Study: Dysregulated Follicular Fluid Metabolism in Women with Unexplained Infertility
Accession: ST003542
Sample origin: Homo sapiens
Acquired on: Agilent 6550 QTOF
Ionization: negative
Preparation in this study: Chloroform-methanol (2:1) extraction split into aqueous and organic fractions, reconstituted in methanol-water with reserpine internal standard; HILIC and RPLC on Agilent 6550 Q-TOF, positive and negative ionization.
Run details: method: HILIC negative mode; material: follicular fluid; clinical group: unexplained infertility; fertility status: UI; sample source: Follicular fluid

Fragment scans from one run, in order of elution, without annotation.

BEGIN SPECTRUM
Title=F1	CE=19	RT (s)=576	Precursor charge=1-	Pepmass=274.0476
#M/Z;RelativeIntensity
101.0599;0.083
119.0142;0.162
127.0068;0.103
160.0048;0.083
175.0855;0.082
180.9556;0.160
187.0412;0.075
202.0537;0.127
203.0360;0.083
206.9811;0.096
214.9106;0.483
215.0061;0.095
218.9402;0.119
238.9073;0.089
239.9075;0.095
256.8620;0.103
257.9208;0.332
258.9153;1.000
END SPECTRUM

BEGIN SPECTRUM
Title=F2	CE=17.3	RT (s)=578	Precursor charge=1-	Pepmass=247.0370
#M/Z;RelativeIntensity
122.0221;0.431
132.9852;0.395
154.9102;0.679
188.0233;0.325
190.0339;0.346
214.9091;0.372
216.8947;0.386
228.9231;1.000
END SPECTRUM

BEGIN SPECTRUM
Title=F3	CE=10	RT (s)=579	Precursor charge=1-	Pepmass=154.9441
#M/Z;RelativeIntensity
136.9336;1.000
137.9325;0.131
138.9294;0.262
154.9437;0.135
END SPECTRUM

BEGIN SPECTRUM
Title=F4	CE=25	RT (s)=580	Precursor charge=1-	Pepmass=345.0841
#M/Z;RelativeIntensity
111.0062;0.074
119.0044;0.212
119.0149;0.299
156.9406;0.092
196.9894;0.083
214.1085;0.092
225.0408;0.096
237.0325;0.099
245.0928;0.196
248.9652;0.102
253.0362;0.173
263.0960;0.116
274.8771;1.000
275.8763;0.151
276.8761;0.105
292.8860;0.396
293.8863;0.105
345.0815;0.396
END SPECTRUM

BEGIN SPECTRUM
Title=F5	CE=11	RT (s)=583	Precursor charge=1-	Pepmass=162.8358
#M/Z;RelativeIntensity
108.0186;0.069
119.0138;0.014
146.0267;0.061
162.8361;1.000
END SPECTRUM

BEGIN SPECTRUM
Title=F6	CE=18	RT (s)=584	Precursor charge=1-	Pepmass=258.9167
#M/Z;RelativeIntensity
138.9039;0.102
142.9258;0.086
149.0088;0.106
168.8544;0.100
185.8478;0.129
185.8619;0.083
192.9563;0.127
203.8268;0.419
203.8507;0.102
204.8297;0.221
214.9098;0.471
215.9085;0.124
221.8379;0.172
222.8484;0.122
223.8358;0.288
240.9068;0.787
241.9960;0.110
258.9158;1.000
END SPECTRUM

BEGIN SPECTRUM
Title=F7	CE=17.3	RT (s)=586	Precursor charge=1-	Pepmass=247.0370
#M/Z;RelativeIntensity
120.9858;0.272
175.0304;0.619
182.8974;0.347
192.9511;0.160
196.8961;0.212
200.9128;0.254
201.9124;0.212
208.9535;0.784
214.9091;0.490
228.9284;1.000
229.9209;0.180
230.9061;0.323
END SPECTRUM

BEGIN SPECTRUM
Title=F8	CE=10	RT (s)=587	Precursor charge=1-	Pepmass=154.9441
#M/Z;RelativeIntensity
136.9331;1.000
137.9337;0.137
138.9300;0.371
154.9442;0.129
END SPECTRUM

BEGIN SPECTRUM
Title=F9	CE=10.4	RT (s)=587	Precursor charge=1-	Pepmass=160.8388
#M/Z;RelativeIntensity
118.0282;1.000
118.1007;0.419
135.9732;0.583
136.0140;0.484
END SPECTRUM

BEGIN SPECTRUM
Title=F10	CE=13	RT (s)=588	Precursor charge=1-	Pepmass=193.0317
#M/Z;RelativeIntensity
101.0205;0.349
113.0186;0.172
116.9187;0.114
119.0139;0.849
120.9324;0.274
129.0153;0.343
133.9631;0.215
134.9723;0.677
136.9585;0.148
155.9128;0.194
158.8384;0.163
158.8496;0.179
159.8825;0.243
160.8387;1.000
175.0304;0.110
176.8883;0.419
177.0186;0.139
178.9341;0.203
END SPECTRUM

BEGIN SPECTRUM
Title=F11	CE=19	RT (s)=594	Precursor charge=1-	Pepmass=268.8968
#M/Z;RelativeIntensity
111.0423;0.205
114.0228;0.624
118.0283;0.220
134.0201;0.242
143.0676;0.288
168.0037;0.269
179.0203;0.261
181.8970;0.338
195.9300;0.351
214.9105;1.000
215.9106;0.379
224.9261;0.305
232.9231;0.396
234.9154;0.833
238.9456;0.291
250.9605;0.386
251.9599;0.198
253.0166;0.238
END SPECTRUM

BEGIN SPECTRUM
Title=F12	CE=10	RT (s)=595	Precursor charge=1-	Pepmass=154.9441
#M/Z;RelativeIntensity
136.9333;1.000
137.9334;0.167
138.9302;0.228
154.9446;0.152
END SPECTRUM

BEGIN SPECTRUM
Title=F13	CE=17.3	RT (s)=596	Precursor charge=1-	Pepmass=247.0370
#M/Z;RelativeIntensity
154.0748;0.134
154.9108;0.115
175.0218;0.102
177.0266;0.083
195.8766;0.177
196.8769;0.133
196.8965;0.203
198.8949;0.173
210.9151;0.231
212.8569;0.122
214.9093;0.487
216.9060;0.169
217.9011;0.122
228.9227;0.155
228.9820;0.086
229.9142;0.143
230.8554;0.158
230.9225;1.000
END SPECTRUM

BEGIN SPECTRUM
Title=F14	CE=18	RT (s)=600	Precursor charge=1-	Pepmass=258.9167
#M/Z;RelativeIntensity
132.0233;0.130
150.9985;0.062
186.8697;0.061
196.8968;0.114
203.8307;0.123
204.8263;0.070
214.8682;0.066
214.9086;0.316
215.9101;0.152
216.9198;0.121
223.7993;0.067
238.9246;0.069
238.9503;0.076
239.9472;0.074
240.0065;0.062
240.9054;0.723
241.9077;0.085
258.9160;1.000
END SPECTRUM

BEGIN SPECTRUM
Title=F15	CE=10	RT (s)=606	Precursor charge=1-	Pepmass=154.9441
#M/Z;RelativeIntensity
136.9338;1.000
137.9308;0.081
138.9292;0.315
154.9436;0.085
END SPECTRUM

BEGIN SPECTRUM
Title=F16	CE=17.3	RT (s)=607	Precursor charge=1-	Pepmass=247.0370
#M/Z;RelativeIntensity
100.9850;0.378
117.0543;0.227
175.0396;0.139
196.8964;0.377
198.8954;0.421
199.8843;0.217
200.9051;0.327
200.9479;0.107
210.9106;0.242
214.9146;0.234
216.8839;0.278
216.9100;0.139
228.9267;1.000
229.9206;0.298
230.9198;0.596
231.8931;0.224
END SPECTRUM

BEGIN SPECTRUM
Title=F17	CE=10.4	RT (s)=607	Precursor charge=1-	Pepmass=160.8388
#M/Z;RelativeIntensity
116.0131;0.279
133.0263;0.217
160.8379;1.000
END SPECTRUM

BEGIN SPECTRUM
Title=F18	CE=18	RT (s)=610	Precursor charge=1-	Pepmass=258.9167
#M/Z;RelativeIntensity
132.0398;0.166
134.0555;0.191
149.0564;0.155
170.8544;0.129
196.9003;0.183
205.8244;0.229
214.9092;0.803
215.8698;0.216
215.9093;0.242
216.9097;0.228
221.8398;0.804
222.8419;0.169
223.8242;0.189
240.9047;0.789
240.9372;0.169
241.9087;0.316
242.9068;0.152
258.9160;1.000
END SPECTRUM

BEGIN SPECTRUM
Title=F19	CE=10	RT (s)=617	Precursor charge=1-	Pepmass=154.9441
#M/Z;RelativeIntensity
136.9333;1.000
137.9306;0.101
138.9299;0.373
154.9427;0.158
END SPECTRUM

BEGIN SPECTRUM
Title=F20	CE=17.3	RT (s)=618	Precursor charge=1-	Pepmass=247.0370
#M/Z;RelativeIntensity
136.9334;0.500
150.9788;0.162
151.1933;0.206
154.9131;0.120
175.0407;0.332
196.9014;0.535
197.8993;0.193
198.8960;0.734
210.8982;0.238
210.9198;0.327
210.9662;0.235
214.9087;0.131
216.9092;0.301
217.9102;0.581
228.9240;1.000
230.9204;0.579
231.9037;0.229
232.8750;0.176
END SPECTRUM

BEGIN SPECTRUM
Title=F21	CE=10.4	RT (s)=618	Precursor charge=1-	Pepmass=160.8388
#M/Z;RelativeIntensity
118.0131;0.084
118.0289;0.305
118.0472;0.266
120.9319;0.277
134.9681;0.106
145.8840;0.123
160.8389;1.000
END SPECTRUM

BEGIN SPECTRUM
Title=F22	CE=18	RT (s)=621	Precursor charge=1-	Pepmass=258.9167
#M/Z;RelativeIntensity
127.9977;0.072
128.0331;0.083
130.0604;0.069
132.0393;0.108
146.8653;0.063
150.8631;0.077
203.8282;0.439
204.8263;0.099
205.8252;0.173
214.9101;0.524
215.9017;0.178
220.8452;0.063
221.8383;0.122
223.8093;0.087
223.8275;0.132
240.9060;0.335
242.8979;0.137
258.9153;1.000
END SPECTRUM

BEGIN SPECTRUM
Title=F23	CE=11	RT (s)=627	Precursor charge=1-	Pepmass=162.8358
#M/Z;RelativeIntensity
108.0178;0.179
119.0328;0.059
147.8895;0.158
162.8358;1.000
END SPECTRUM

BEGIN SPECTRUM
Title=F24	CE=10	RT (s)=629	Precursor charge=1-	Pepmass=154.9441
#M/Z;RelativeIntensity
136.9105;0.112
136.9329;1.000
137.9309;0.254
138.9288;0.305
154.9446;0.105
END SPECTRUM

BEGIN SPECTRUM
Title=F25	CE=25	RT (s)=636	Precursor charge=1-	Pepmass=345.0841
#M/Z;RelativeIntensity
115.0497;0.107
119.0141;0.536
132.9933;0.112
134.0233;0.097
145.0484;0.134
204.9941;0.170
208.0381;0.131
217.1380;0.146
225.0367;0.101
245.0930;0.106
253.0333;0.375
274.0129;0.093
274.8751;1.000
275.8757;0.199
276.0852;0.097
276.8771;0.118
292.8786;0.330
345.0804;0.697
END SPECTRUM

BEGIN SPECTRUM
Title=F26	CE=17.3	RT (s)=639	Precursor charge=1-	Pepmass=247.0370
#M/Z;RelativeIntensity
108.0212;1.000
145.0358;0.192
175.0376;0.440
190.9906;0.434
200.9825;0.322
210.9662;0.313
212.9534;0.200
END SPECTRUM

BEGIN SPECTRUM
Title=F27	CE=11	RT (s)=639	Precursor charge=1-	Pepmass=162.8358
#M/Z;RelativeIntensity
101.0165;0.061
118.0254;0.160
120.9364;0.115
121.0196;0.069
147.0428;0.123
156.0477;0.047
162.8344;1.000
END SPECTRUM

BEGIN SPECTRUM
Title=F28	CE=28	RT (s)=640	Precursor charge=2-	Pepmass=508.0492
#M/Z;RelativeIntensity
119.0129;0.054
134.0181;0.062
203.0527;0.064
363.2326;0.092
384.0711;0.054
392.5747;0.063
406.5688;0.068
419.5620;0.100
420.0690;0.312
420.5766;0.106
456.0919;0.057
811.1396;0.061
812.1441;0.124
839.1316;0.095
840.0292;0.093
840.1398;1.000
841.1448;0.519
842.1422;0.188
END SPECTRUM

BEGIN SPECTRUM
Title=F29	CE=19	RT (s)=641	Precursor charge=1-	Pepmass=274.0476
#M/Z;RelativeIntensity
115.0165;0.073
119.0145;0.271
145.0441;0.087
156.0303;0.136
174.0552;0.076
188.1044;0.119
202.0502;0.186
214.9102;0.422
215.9823;0.075
217.0998;0.099
239.9069;0.236
240.9041;0.276
245.9894;0.112
255.9940;0.104
257.9013;0.364
257.9200;0.502
258.9155;1.000
259.9194;0.108
END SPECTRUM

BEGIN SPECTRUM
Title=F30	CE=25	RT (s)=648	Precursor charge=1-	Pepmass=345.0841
#M/Z;RelativeIntensity
119.0139;1.000
121.0289;0.136
124.0380;0.107
125.0212;0.123
132.9852;0.184
134.0222;0.210
149.0340;0.109
212.0398;0.104
233.0878;0.302
237.0267;0.107
245.0896;0.122
253.0323;0.115
266.0921;0.105
274.8758;0.094
284.9833;0.127
291.0936;0.111
303.1151;0.113
345.0793;0.782
END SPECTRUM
